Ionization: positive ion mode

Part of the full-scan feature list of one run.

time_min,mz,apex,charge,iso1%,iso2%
2.05,132.099,6.1e2,-,-,-
2.05,152.063,7.9e1,-,-,-
2.05,133.112,7.8e1,-,-,-
2.05,284.107,6.2e1,-,-,-
2.11,334.171,8.8e1,-,-,-
2.18,261.154,8.3e1,-,-,-
2.19,141.964,7.2e1,-,-,-
2.20,568.148,6.9e1,1,30,-
2.27,160.080,7.0e1,-,-,-
2.27,203.146,6.8e1,-,-,-
2.33,189.127,6.8e1,-,-,-
2.55,167.096,2.0e2,-,-,-
2.55,121.089,1.5e2,-,-,-
2.55,131.055,7.8e1,-,-,-
2.59,434.170,8.3e1,-,-,-
2.60,434.165,1.2e2,-,-,-
2.71,220.122,4.6e2,-,-,-
2.71,404.161,6.4e1,-,-,-
2.73,219.141,1.8e2,-,-,-
2.77,219.056,1.1e2,-,-,-
2.85,219.056,1.3e2,-,-,-
2.85,233.157,1.2e2,-,-,-
2.86,203.146,1.4e2,-,-,-
2.92,474.181,5.1e2,-,-,-
2.93,342.222,6.1e1,-,-,-
3.10,235.153,1.6e2,-,-,-
3.11,229.161,9.0e1,-,-,-
3.14,448.201,7.0e2,1,23,-
3.15,700.167,6.0e1,-,-,-
3.19,189.079,1.6e2,1,13,-
3.20,206.110,7.1e1,-,-,-
3.20,593.209,1.4e2,-,-,-
3.22,307.175,1.3e2,-,-,-
3.22,249.086,6.4e1,-,-,-
3.23,406.137,7.4e1,-,-,-
3.26,561.252,3.2e2,1,27,-
3.29,338.097,1.1e2,1,21,-
3.31,449.116,2.0e2,-,-,-
3.34,231.177,2.5e2,-,-,-
3.34,265.162,2.0e2,-,-,-
